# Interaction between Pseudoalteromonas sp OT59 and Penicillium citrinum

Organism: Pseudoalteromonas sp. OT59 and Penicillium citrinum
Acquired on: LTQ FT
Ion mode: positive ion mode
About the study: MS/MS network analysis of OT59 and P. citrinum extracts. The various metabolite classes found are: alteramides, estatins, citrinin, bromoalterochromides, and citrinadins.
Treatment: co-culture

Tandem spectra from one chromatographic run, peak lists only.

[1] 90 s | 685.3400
|Product m/z|height %|
|:-:|:-:|
|675.306|13|
|668.321|13|
|667.390|44|
|666.505|100|
|652.372|14|
|649.338|24|
|648.439|24|
|641.269|14|
|640.426|12|
|605.513|37|
|599.471|10|
|598.468|18|
|597.477|14|
|568.346|9|
|553.433|15|
|533.448|13|
|429.167|13|
|419.341|8|

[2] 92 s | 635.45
|Product m/z|height %|
|:-:|:-:|
|625.720|20|
|617.348|100|
|616.331|60|
|603.353|17|
|602.568|23|
|599.443|41|
|598.314|36|
|597.317|15|
|591.326|13|
|590.496|16|
|577.493|14|
|576.386|25|
|552.401|15|
|506.242|30|
|503.373|15|
|499.462|19|
|466.451|16|
|446.256|78|

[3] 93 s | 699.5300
|Product m/z|height %|
|:-:|:-:|
|689.579|9|
|682.477|7|
|681.460|48|
|680.469|60|
|671.554|7|
|663.414|13|
|662.392|15|
|655.397|16|
|654.406|27|
|638.365|11|
|586.417|31|
|585.316|100|
|584.688|7|
|578.150|13|
|569.409|10|
|568.346|27|
|567.348|28|
|533.323|8|

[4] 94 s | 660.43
|Product m/z|height %|
|:-:|:-:|
|643.407|20|
|642.436|57|
|641.385|84|
|627.392|19|
|624.321|25|
|623.287|72|
|621.064|19|
|615.444|36|
|613.145|55|
|601.254|32|
|579.410|26|
|544.312|27|
|533.331|26|
|531.376|30|
|472.271|100|
|460.345|25|
|459.340|31|
|447.336|47|

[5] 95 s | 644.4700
|Product m/z|height %|
|:-:|:-:|
|634.558|17|
|627.532|17|
|626.451|83|
|625.352|95|
|611.464|24|
|608.330|41|
|607.275|100|
|600.389|20|
|599.431|24|
|585.298|26|
|583.384|17|
|564.368|28|
|563.425|99|
|561.480|28|
|528.302|21|
|527.409|24|
|512.333|21|
|472.387|49|

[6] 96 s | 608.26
|Product m/z|height %|
|:-:|:-:|
|590.381|41|
|589.282|100|
|579.279|13|
|571.343|43|
|569.278|33|
|564.547|12|
|563.373|22|
|562.318|15|
|561.275|23|
|550.535|17|
|549.406|50|
|535.258|16|
|533.314|61|
|531.348|22|
|527.342|17|
|526.333|14|
|476.388|17|
|419.305|17|

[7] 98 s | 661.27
|Product m/z|height %|
|:-:|:-:|
|643.451|43|
|642.367|72|
|628.440|18|
|625.374|31|
|624.380|26|
|617.355|18|
|614.244|18|
|601.333|19|
|581.461|26|
|578.401|17|
|554.217|20|
|545.417|35|
|538.292|42|
|533.363|20|
|529.285|34|
|473.408|16|
|472.329|100|
|460.346|46|

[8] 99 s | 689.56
|Product m/z|height %|
|:-:|:-:|
|672.406|18|
|671.385|94|
|670.443|100|
|656.267|18|
|653.294|33|
|652.405|31|
|644.449|32|
|630.334|17|
|629.360|71|
|609.362|27|
|607.358|22|
|552.404|22|
|534.344|20|
|533.232|18|
|527.238|76|
|516.413|18|
|509.266|58|
|501.599|28|

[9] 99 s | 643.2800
|Product m/z|height %|
|:-:|:-:|
|626.426|35|
|625.366|97|
|624.409|100|
|610.310|22|
|607.244|86|
|606.226|52|
|598.567|24|
|585.399|37|
|584.353|25|
|567.922|23|
|567.258|22|
|563.486|99|
|562.701|98|
|561.456|25|
|529.503|22|
|527.327|60|
|511.301|35|
|495.318|23|

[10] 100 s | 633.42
|Product m/z|height %|
|:-:|:-:|
|623.620|14|
|616.380|19|
|615.417|61|
|614.406|100|
|601.396|24|
|600.491|20|
|597.429|83|
|596.441|49|
|589.432|21|
|588.471|21|
|575.358|32|
|553.315|22|
|552.381|35|
|551.287|47|
|550.413|21|
|533.250|14|
|500.524|15|
|466.341|34|

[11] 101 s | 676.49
|Product m/z|height %|
|:-:|:-:|
|658.466|93|
|657.478|100|
|643.428|62|
|640.329|33|
|639.284|56|
|637.154|27|
|632.439|60|
|631.413|43|
|629.271|32|
|617.431|34|
|595.307|40|
|593.389|31|
|570.288|50|
|560.460|62|
|557.498|24|
|555.642|24|
|544.356|23|
|514.388|25|

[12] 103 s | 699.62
|Product m/z|height %|
|:-:|:-:|
|682.402|9|
|681.411|55|
|680.385|60|
|663.390|15|
|662.470|11|
|655.437|17|
|654.471|27|
|653.505|7|
|638.386|10|
|617.419|7|
|586.395|30|
|585.277|100|
|578.325|15|
|569.332|8|
|568.394|29|
|567.336|30|
|550.516|8|
|533.421|11|

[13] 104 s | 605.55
|Product m/z|height %|
|:-:|:-:|
|588.384|13|
|587.326|58|
|586.462|32|
|569.428|58|
|568.543|33|
|567.329|31|
|561.420|11|
|547.536|11|
|545.359|21|
|533.410|36|
|532.413|12|
|531.309|100|
|525.477|11|
|524.542|14|
|523.438|10|
|484.539|39|
|473.363|17|
|433.692|27|

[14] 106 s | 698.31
|Product m/z|height %|
|:-:|:-:|
|688.259|9|
|681.340|10|
|680.392|44|
|679.404|37|
|665.347|11|
|661.253|26|
|654.458|26|
|653.432|15|
|651.308|9|
|638.387|9|
|637.350|20|
|617.448|9|
|585.334|100|
|578.400|11|
|577.260|33|
|568.358|23|
|567.386|25|
|533.396|11|

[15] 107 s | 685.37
|Product m/z|height %|
|:-:|:-:|
|668.429|18|
|667.423|43|
|666.550|100|
|665.921|14|
|653.368|13|
|652.447|14|
|649.333|35|
|648.365|36|
|641.445|17|
|640.490|13|
|626.578|22|
|605.489|62|
|598.516|28|
|558.452|13|
|553.493|18|
|533.380|20|
|429.116|19|
|419.332|17|

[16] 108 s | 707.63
|Product m/z|height %|
|:-:|:-:|
|697.589|11|
|690.412|9|
|689.490|24|
|688.640|31|
|679.597|8|
|675.493|8|
|671.320|18|
|670.376|11|
|663.340|10|
|662.364|8|
|648.348|7|
|647.339|13|
|627.533|9|
|588.586|40|
|587.554|100|
|574.406|7|
|560.524|10|
|507.441|16|

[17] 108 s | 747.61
|Product m/z|height %|
|:-:|:-:|
|730.378|30|
|729.409|91|
|728.456|100|
|714.495|19|
|712.640|20|
|711.435|22|
|710.425|30|
|703.488|19|
|702.574|15|
|698.497|13|
|689.433|16|
|664.166|27|
|663.424|25|
|616.423|16|
|614.629|21|
|613.915|23|
|548.304|14|
|547.392|71|

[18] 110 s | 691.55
|Product m/z|height %|
|:-:|:-:|
|681.605|35|
|673.466|65|
|672.440|91|
|658.280|23|
|655.470|24|
|654.374|40|
|647.383|16|
|646.455|17|
|633.494|15|
|630.512|22|
|610.434|17|
|609.319|20|
|608.121|21|
|577.328|15|
|576.440|22|
|575.455|23|
|572.545|22|
|571.501|100|

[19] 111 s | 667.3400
|Product m/z|height %|
|:-:|:-:|
|649.419|88|
|648.373|100|
|644.357|20|
|635.401|68|
|634.337|58|
|631.345|46|
|630.384|45|
|623.322|46|
|622.338|40|
|620.336|24|
|609.414|25|
|608.412|18|
|586.456|22|
|585.325|24|
|584.281|22|
|552.441|19|
|551.401|21|
|535.435|29|

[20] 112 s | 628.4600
|Product m/z|height %|
|:-:|:-:|
|618.605|17|
|610.389|50|
|609.386|92|
|596.443|52|
|592.477|35|
|591.408|100|
|589.280|48|
|583.469|17|
|578.415|43|
|570.343|25|
|569.389|84|
|568.517|24|
|567.355|60|
|553.284|29|
|547.376|31|
|535.391|65|
|451.325|30|
|450.422|21|

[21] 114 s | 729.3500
|Product m/z|height %|
|:-:|:-:|
|719.431|23|
|712.484|21|
|711.461|78|
|710.525|100|
|696.576|21|
|693.274|46|
|692.214|38|
|685.524|39|
|684.421|30|
|669.272|36|
|649.607|76|
|648.633|19|
|642.421|33|
|613.258|26|
|609.440|19|
|598.358|20|
|597.312|36|
|549.416|56|

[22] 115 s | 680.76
|Product m/z|height %|
|:-:|:-:|
|671.466|14|
|670.630|28|
|663.416|49|
|662.375|100|
|661.377|71|
|648.419|23|
|647.401|27|
|644.318|38|
|643.330|17|
|636.417|23|
|635.450|27|
|600.555|23|
|560.320|21|
|549.543|19|
|548.545|18|
|544.655|26|
|543.451|69|
|507.574|17|

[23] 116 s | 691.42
|Product m/z|height %|
|:-:|:-:|
|681.960|21|
|681.246|23|
|673.476|68|
|672.593|71|
|669.410|17|
|655.423|37|
|654.404|34|
|647.406|18|
|646.435|20|
|631.307|25|
|630.387|27|
|611.565|19|
|610.348|21|
|609.271|17|
|608.244|25|
|577.344|25|
|571.531|100|
|503.385|17|

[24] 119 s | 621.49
|Product m/z|height %|
|:-:|:-:|
|603.286|98|
|602.303|55|
|585.297|25|
|584.394|28|
|583.368|20|
|577.356|19|
|576.509|15|
|563.406|15|
|562.362|13|
|561.388|12|
|560.401|37|
|540.500|22|
|501.500|22|
|500.499|100|
|499.434|25|
|489.295|30|
|488.428|14|
|452.324|13|

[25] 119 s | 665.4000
|Product m/z|height %|
|:-:|:-:|
|647.371|62|
|646.371|88|
|633.445|25|
|632.234|16|
|629.243|25|
|628.406|32|
|621.378|21|
|620.618|17|
|618.263|16|
|607.351|28|
|584.464|20|
|583.364|30|
|551.341|20|
|549.375|16|
|545.500|25|
|544.479|100|
|543.426|16|
|533.391|38|

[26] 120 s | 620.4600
|Product m/z|height %|
|:-:|:-:|
|602.374|18|
|601.315|26|
|587.406|5|
|584.347|10|
|583.275|26|
|581.424|5|
|561.465|12|
|560.391|9|
|540.508|7|
|539.506|13|
|537.384|4|
|500.481|28|
|499.479|100|
|488.319|37|
|487.553|4|
|452.226|8|
|415.386|14|
|283.190|4|

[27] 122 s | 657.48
|Product m/z|height %|
|:-:|:-:|
|639.322|75|
|638.380|81|
|624.299|22|
|621.356|30|
|620.401|49|
|619.409|19|
|618.436|16|
|613.351|16|
|612.391|16|
|598.335|18|
|597.244|17|
|577.536|28|
|576.576|17|
|553.232|17|
|552.074|21|
|535.364|46|
|534.346|100|
|533.163|19|

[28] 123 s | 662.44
|Product m/z|height %|
|:-:|:-:|
|645.469|22|
|644.520|83|
|643.430|91|
|629.438|30|
|626.380|24|
|625.407|44|
|624.786|23|
|617.464|35|
|615.432|30|
|603.398|31|
|581.298|58|
|579.482|32|
|549.348|29|
|545.635|21|
|543.506|100|
|539.428|25|
|533.352|48|
|473.330|46|

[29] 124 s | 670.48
|Product m/z|height %|
|:-:|:-:|
|652.406|63|
|651.404|100|
|638.511|24|
|637.423|20|
|634.396|33|
|633.306|59|
|632.412|14|
|631.307|13|
|626.536|16|
|625.454|28|
|623.616|13|
|612.374|22|
|611.386|26|
|590.471|21|
|589.486|41|
|569.665|14|
|554.417|17|
|538.331|27|

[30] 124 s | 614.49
|Product m/z|height %|
|:-:|:-:|
|596.355|27|
|595.308|51|
|582.450|27|
|569.356|17|
|568.400|10|
|567.301|24|
|564.490|13|
|556.364|15|
|555.374|61|
|533.417|19|
|532.404|35|
|531.396|100|
|513.289|20|
|510.388|14|
|509.383|43|
|488.413|12|
|451.413|13|
|434.348|11|

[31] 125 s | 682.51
|Product m/z|height %|
|:-:|:-:|
|672.587|26|
|665.509|21|
|664.452|96|
|663.355|100|
|650.537|17|
|649.466|27|
|646.366|38|
|645.320|48|
|638.463|30|
|637.451|34|
|636.237|18|
|601.431|27|
|599.387|19|
|597.395|20|
|569.453|16|
|562.394|17|
|551.404|16|
|497.844|24|

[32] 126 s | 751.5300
|Product m/z|height %|
|:-:|:-:|
|733.481|26|
|732.419|26|
|719.521|8|
|718.506|8|
|715.438|13|
|714.423|16|
|707.464|8|
|706.493|11|
|692.254|8|
|691.223|7|
|689.358|7|
|670.414|10|
|663.492|6|
|637.523|9|
|632.574|28|
|631.588|100|
|615.644|7|
|551.577|15|

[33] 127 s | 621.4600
|Product m/z|height %|
|:-:|:-:|
|611.598|15|
|603.373|93|
|602.372|61|
|585.347|31|
|584.407|32|
|583.248|18|
|577.487|15|
|576.561|18|
|562.414|23|
|560.401|41|
|545.211|17|
|540.510|25|
|501.548|17|
|500.548|100|
|499.510|28|
|489.371|39|
|488.430|17|
|416.317|19|

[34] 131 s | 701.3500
|Product m/z|height %|
|:-:|:-:|
|691.212|13|
|683.381|71|
|682.369|100|
|668.286|13|
|665.312|42|
|664.390|26|
|662.463|13|
|656.599|34|
|654.377|18|
|634.696|14|
|627.338|13|
|621.490|24|
|619.295|16|
|587.395|34|
|586.546|13|
|581.367|15|
|569.359|22|
|551.264|16|

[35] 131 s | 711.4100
|Product m/z|height %|
|:-:|:-:|
|701.312|14|
|693.439|56|
|692.485|48|
|679.431|16|
|678.479|14|
|675.315|26|
|674.327|36|
|672.161|16|
|667.482|14|
|666.364|21|
|652.439|17|
|651.436|37|
|650.370|100|
|630.481|13|
|628.317|13|
|591.401|13|
|590.548|23|
|545.443|14|

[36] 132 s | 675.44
|Product m/z|height %|
|:-:|:-:|
|665.616|25|
|657.372|94|
|656.395|100|
|643.459|33|
|642.392|36|
|639.321|27|
|638.383|45|
|637.419|23|
|631.394|26|
|630.258|25|
|617.448|22|
|615.191|32|
|595.430|42|
|561.512|21|
|559.421|27|
|556.383|21|
|555.378|31|
|543.379|38|

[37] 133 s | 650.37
|Product m/z|height %|
|:-:|:-:|
|641.047|13|
|632.393|50|
|631.346|52|
|617.371|21|
|614.345|33|
|613.202|100|
|611.325|14|
|606.362|22|
|605.364|17|
|592.482|11|
|591.417|29|
|569.325|20|
|567.336|21|
|537.383|15|
|533.424|19|
|532.379|14|
|531.470|26|
|529.503|12|

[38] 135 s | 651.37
|Product m/z|height %|
|:-:|:-:|
|634.342|19|
|633.321|100|
|632.383|72|
|619.454|34|
|618.491|18|
|615.389|56|
|614.323|85|
|613.449|22|
|607.429|22|
|606.351|32|
|593.391|21|
|592.322|19|
|591.366|18|
|571.381|17|
|568.285|21|
|537.372|19|
|533.409|23|
|500.305|17|

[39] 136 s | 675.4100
|Product m/z|height %|
|:-:|:-:|
|657.452|64|
|656.372|100|
|643.523|24|
|642.446|31|
|639.362|42|
|638.356|45|
|636.279|19|
|631.449|25|
|630.452|27|
|629.360|19|
|628.531|17|
|617.516|14|
|615.346|23|
|595.356|26|
|594.396|16|
|593.310|14|
|555.490|15|
|543.163|36|

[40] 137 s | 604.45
|Product m/z|height %|
|:-:|:-:|
|587.332|7|
|586.314|35|
|585.406|38|
|571.399|8|
|568.288|28|
|567.324|43|
|565.250|10|
|560.244|8|
|559.207|12|
|557.306|8|
|545.470|7|
|532.365|20|
|531.312|30|
|524.579|7|
|523.542|27|
|484.456|30|
|483.502|100|
|472.362|21|

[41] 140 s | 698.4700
|Product m/z|height %|
|:-:|:-:|
|681.365|9|
|680.444|46|
|679.395|40|
|665.336|9|
|662.275|11|
|661.301|22|
|654.451|25|
|653.321|12|
|639.482|8|
|638.452|11|
|637.474|21|
|585.348|100|
|578.413|15|
|577.364|25|
|568.385|16|
|567.390|23|
|550.362|9|
|533.380|10|

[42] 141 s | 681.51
|Product m/z|height %|
|:-:|:-:|
|664.445|22|
|663.409|100|
|662.401|88|
|659.241|25|
|649.534|24|
|648.432|25|
|645.372|25|
|644.404|40|
|637.495|31|
|636.396|25|
|635.326|19|
|623.382|16|
|599.529|21|
|561.376|18|
|560.390|21|
|549.393|25|
|544.503|18|
|533.259|17|

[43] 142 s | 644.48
|Product m/z|height %|
|:-:|:-:|
|634.654|20|
|627.389|23|
|626.411|78|
|625.399|89|
|611.370|19|
|608.236|39|
|607.276|100|
|599.471|26|
|585.445|30|
|564.499|31|
|563.463|96|
|561.425|22|
|528.391|20|
|527.519|33|
|512.335|20|
|479.373|17|
|472.392|35|
|371.409|19|

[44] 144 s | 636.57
|Product m/z|height %|
|:-:|:-:|
|619.483|21|
|618.427|90|
|617.408|100|
|603.367|31|
|600.305|32|
|599.395|29|
|598.685|17|
|592.433|31|
|591.388|24|
|578.421|36|
|577.371|19|
|576.403|20|
|515.406|16|
|507.367|18|
|500.436|18|
|499.493|46|
|466.349|24|
|447.236|17|

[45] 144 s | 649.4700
|Product m/z|height %|
|:-:|:-:|
|631.355|96|
|630.401|65|
|617.376|21|
|613.343|100|
|612.556|43|
|611.401|20|
|610.558|19|
|605.388|23|
|591.311|45|
|569.393|29|
|568.455|29|
|567.447|30|
|566.534|19|
|533.422|22|
|532.584|17|
|531.612|25|
|529.527|18|
|528.540|38|

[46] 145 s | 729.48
|Product m/z|height %|
|:-:|:-:|
|712.472|18|
|711.438|72|
|710.511|100|
|706.299|18|
|696.338|22|
|693.393|35|
|692.311|45|
|685.568|19|
|684.561|27|
|671.667|24|
|669.430|25|
|649.523|69|
|646.349|20|
|642.606|19|
|615.515|19|
|613.120|44|
|566.725|30|
|549.322|55|

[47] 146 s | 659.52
|Product m/z|height %|
|:-:|:-:|
|642.373|32|
|641.415|88|
|640.378|100|
|627.437|19|
|623.393|36|
|622.366|38|
|620.457|19|
|615.400|28|
|614.472|26|
|613.399|23|
|612.516|20|
|601.345|27|
|578.531|24|
|543.374|46|
|536.380|30|
|533.346|25|
|459.333|24|
|316.302|23|

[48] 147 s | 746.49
|Product m/z|height %|
|:-:|:-:|
|729.508|42|
|728.463|80|
|727.554|100|
|726.836|26|
|714.514|18|
|713.558|32|
|712.760|20|
|710.399|17|
|709.404|50|
|702.433|26|
|701.419|21|
|699.372|18|
|698.524|17|
|685.452|17|
|665.573|31|
|663.628|30|
|613.787|37|
|547.444|53|

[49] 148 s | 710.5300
|Product m/z|height %|
|:-:|:-:|
|693.456|13|
|692.443|60|
|691.454|70|
|677.427|16|
|674.418|53|
|673.311|67|
|672.306|18|
|671.238|19|
|666.473|25|
|665.439|30|
|651.362|23|
|650.481|100|
|629.274|20|
|594.428|14|
|592.554|13|
|591.439|25|
|590.520|28|
|589.663|25|

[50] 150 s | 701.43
|Product m/z|height %|
|:-:|:-:|
|684.504|15|
|683.428|77|
|682.393|100|
|669.566|20|
|668.413|15|
|665.414|50|
|664.367|38|
|657.446|19|
|656.355|31|
|642.593|22|
|621.386|25|
|619.359|17|
|588.423|17|
|587.408|31|
|585.358|23|
|581.412|18|
|569.439|21|
|535.262|16|

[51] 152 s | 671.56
|Product m/z|height %|
|:-:|:-:|
|654.496|17|
|653.351|87|
|652.387|100|
|639.508|16|
|638.500|25|
|635.297|47|
|634.408|37|
|627.400|22|
|626.440|17|
|613.360|29|
|612.408|29|
|611.379|18|
|591.500|19|
|590.497|28|
|566.637|39|
|555.445|27|
|549.336|62|
|539.375|25|

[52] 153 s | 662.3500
|Product m/z|height %|
|:-:|:-:|
|652.295|22|
|644.431|82|
|643.376|96|
|629.241|27|
|626.477|30|
|625.317|100|
|617.405|39|
|615.374|35|
|603.497|39|
|602.771|21|
|582.530|25|
|581.420|56|
|551.270|26|
|546.286|22|
|543.380|24|
|533.377|65|
|530.268|23|
|473.376|50|

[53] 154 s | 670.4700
|Product m/z|height %|
|:-:|:-:|
|652.433|62|
|651.497|100|
|647.783|13|
|640.350|14|
|638.489|21|
|637.482|30|
|634.313|42|
|633.319|62|
|625.544|16|
|612.351|20|
|611.397|45|
|589.538|32|
|569.740|12|
|557.450|18|
|554.371|13|
|538.410|25|
|419.408|13|
|227.263|19|

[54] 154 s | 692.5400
|Product m/z|height %|
|:-:|:-:|
|674.496|41|
|673.420|56|
|660.567|19|
|659.420|23|
|655.376|43|
|648.430|21|
|647.467|23|
|633.330|21|
|631.381|18|
|611.498|17|
|610.522|14|
|609.416|17|
|576.360|44|
|575.286|25|
|572.597|27|
|571.608|100|
|547.361|14|
|533.442|14|

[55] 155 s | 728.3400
|Product m/z|height %|
|:-:|:-:|
|718.094|20|
|711.474|20|
|710.380|85|
|709.536|100|
|695.242|25|
|691.418|57|
|689.424|23|
|683.464|38|
|681.363|29|
|655.521|22|
|642.493|25|
|641.439|84|
|611.294|29|
|609.444|25|
|601.431|33|
|596.311|31|
|551.151|20|
|463.334|30|

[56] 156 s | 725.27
|Product m/z|height %|
|:-:|:-:|
|714.696|18|
|708.500|32|
|707.481|80|
|706.427|100|
|693.412|24|
|689.457|36|
|688.342|55|
|686.432|23|
|681.529|39|
|680.494|40|
|678.374|23|
|666.532|21|
|612.559|22|
|611.486|65|
|609.364|21|
|594.403|24|
|593.370|31|
|588.568|27|

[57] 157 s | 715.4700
|Product m/z|height %|
|:-:|:-:|
|697.465|77|
|696.449|84|
|679.328|33|
|678.421|34|
|677.598|14|
|676.316|15|
|671.428|17|
|670.458|18|
|655.331|23|
|654.454|42|
|634.509|22|
|601.413|25|
|599.317|23|
|595.318|32|
|594.313|62|
|535.401|16|
|534.433|25|
|533.316|100|

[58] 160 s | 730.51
|Product m/z|height %|
|:-:|:-:|
|720.533|40|
|712.379|84|
|711.471|92|
|698.535|31|
|697.368|22|
|694.383|47|
|693.216|52|
|686.493|28|
|685.505|24|
|671.340|20|
|669.295|53|
|650.627|42|
|649.507|100|
|614.342|22|
|613.272|34|
|567.701|20|
|566.831|39|
|549.360|74|

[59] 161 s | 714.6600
|Product m/z|height %|
|:-:|:-:|
|697.353|17|
|696.428|42|
|695.360|65|
|678.211|16|
|677.306|16|
|670.382|16|
|669.443|17|
|654.359|35|
|653.329|100|
|633.492|23|
|605.280|13|
|601.521|21|
|600.419|16|
|594.314|45|
|593.296|91|
|551.158|24|
|534.321|16|
|533.342|45|

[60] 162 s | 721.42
|Product m/z|height %|
|:-:|:-:|
|711.507|20|
|704.449|16|
|703.451|100|
|702.432|76|
|691.280|14|
|689.399|17|
|688.356|30|
|685.344|22|
|684.258|58|
|677.425|18|
|676.421|22|
|662.406|16|
|604.472|13|
|589.452|28|
|555.695|17|
|540.479|15|
|539.443|22|
|538.322|32|

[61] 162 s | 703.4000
|Product m/z|height %|
|:-:|:-:|
|693.292|18|
|686.531|14|
|685.396|75|
|684.425|100|
|671.502|23|
|670.323|14|
|667.344|41|
|666.511|26|
|665.830|49|
|659.476|21|
|658.635|21|
|645.142|29|
|628.279|14|
|622.597|23|
|571.292|18|
|538.477|14|
|522.460|14|
|503.328|58|

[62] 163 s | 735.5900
|Product m/z|height %|
|:-:|:-:|
|718.380|27|
|717.465|69|
|716.443|55|
|707.402|29|
|706.577|47|
|705.964|22|
|699.346|33|
|698.397|44|
|691.443|26|
|690.504|28|
|677.351|21|
|676.322|26|
|674.440|22|
|659.298|19|
|655.348|21|
|616.687|36|
|615.530|100|
|591.567|21|

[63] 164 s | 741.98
|Product m/z|height %|
|:-:|:-:|
|724.540|46|
|723.391|100|
|722.392|58|
|713.446|17|
|709.552|22|
|705.282|50|
|704.426|15|
|698.516|19|
|697.466|25|
|696.516|25|
|683.262|20|
|661.264|14|
|659.328|17|
|625.119|28|
|610.385|17|
|609.385|14|
|569.219|18|
|538.373|16|

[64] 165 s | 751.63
|Product m/z|height %|
|:-:|:-:|
|734.390|7|
|733.394|35|
|732.384|25|
|719.529|9|
|718.534|9|
|715.385|17|
|714.338|18|
|707.609|9|
|706.439|10|
|690.824|7|
|671.492|7|
|670.368|7|
|637.549|10|
|635.500|7|
|632.635|28|
|631.590|100|
|551.448|24|
|503.679|8|

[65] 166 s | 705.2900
|Product m/z|height %|
|:-:|:-:|
|688.516|18|
|687.396|87|
|686.379|100|
|672.463|28|
|669.403|26|
|668.255|63|
|667.139|23|
|666.267|17|
|661.489|18|
|660.409|24|
|659.340|17|
|647.482|17|
|646.553|18|
|645.335|21|
|589.381|15|
|587.424|16|
|573.428|24|
|539.386|19|

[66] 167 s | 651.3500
|Product m/z|height %|
|:-:|:-:|
|633.313|100|
|632.317|93|
|619.384|30|
|618.366|27|
|615.316|53|
|614.261|91|
|613.269|33|
|607.390|44|
|606.411|39|
|592.442|25|
|591.514|25|
|570.399|21|
|568.414|20|
|534.325|21|
|533.271|26|
|532.331|19|
|500.046|24|
|463.342|21|

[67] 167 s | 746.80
|Product m/z|height %|
|:-:|:-:|
|729.471|59|
|728.353|100|
|727.377|83|
|714.498|27|
|713.564|40|
|712.561|28|
|710.264|23|
|709.278|19|
|702.325|25|
|701.359|28|
|687.629|17|
|665.451|22|
|664.141|19|
|663.393|27|
|633.472|16|
|630.435|15|
|614.183|36|
|547.455|67|

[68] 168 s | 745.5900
|Product m/z|height %|
|:-:|:-:|
|735.530|15|
|728.319|26|
|727.465|98|
|726.394|100|
|713.391|42|
|712.427|46|
|709.405|27|
|708.391|55|
|701.448|38|
|700.522|37|
|698.276|17|
|686.392|15|
|665.568|23|
|664.554|18|
|629.213|19|
|613.296|19|
|579.403|17|
|535.290|14|

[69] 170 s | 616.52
|Product m/z|height %|
|:-:|:-:|
|606.768|29|
|599.432|21|
|598.338|100|
|597.380|74|
|583.377|28|
|580.407|32|
|579.383|23|
|572.309|31|
|571.319|28|
|570.329|23|
|569.387|48|
|557.393|32|
|556.306|40|
|555.367|50|
|535.479|21|
|533.375|45|
|531.324|23|
|415.336|20|

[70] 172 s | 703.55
|Product m/z|height %|
|:-:|:-:|
|686.385|23|
|685.346|100|
|684.410|96|
|670.408|17|
|667.216|67|
|666.333|33|
|665.551|29|
|664.290|17|
|659.534|24|
|658.424|31|
|645.430|20|
|644.277|16|
|622.642|25|
|589.433|22|
|538.374|32|
|520.261|16|
|503.389|50|
|227.250|20|

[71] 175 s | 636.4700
|Product m/z|height %|
|:-:|:-:|
|618.332|91|
|617.358|100|
|603.399|38|
|600.420|39|
|599.401|77|
|597.330|27|
|592.372|18|
|591.419|26|
|577.408|44|
|576.378|19|
|575.470|22|
|561.452|20|
|515.226|24|
|504.298|24|
|500.358|22|
|499.497|47|
|466.372|19|
|447.330|27|

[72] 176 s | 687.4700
|Product m/z|height %|
|:-:|:-:|
|669.350|98|
|668.337|100|
|655.381|18|
|651.211|56|
|650.317|40|
|649.385|29|
|643.529|20|
|642.427|28|
|607.456|50|
|606.471|57|
|573.367|28|
|571.436|20|
|567.312|23|
|560.340|26|
|555.320|24|
|551.165|41|
|533.291|43|
|387.366|28|

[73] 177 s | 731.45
|Product m/z|height %|
|:-:|:-:|
|714.367|29|
|713.295|95|
|712.312|100|
|699.448|28|
|698.412|41|
|695.324|36|
|694.290|48|
|687.389|20|
|686.411|27|
|672.317|19|
|670.409|25|
|651.459|45|
|650.519|60|
|613.031|31|
|599.066|24|
|567.210|20|
|550.325|34|
|549.412|46|

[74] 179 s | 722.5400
|Product m/z|height %|
|:-:|:-:|
|712.575|20|
|705.470|41|
|704.384|100|
|703.453|63|
|690.772|26|
|689.378|28|
|686.406|30|
|685.508|57|
|684.608|17|
|677.501|36|
|676.247|20|
|663.334|29|
|641.323|22|
|587.575|44|
|577.443|18|
|551.381|20|
|539.473|23|
|533.390|23|
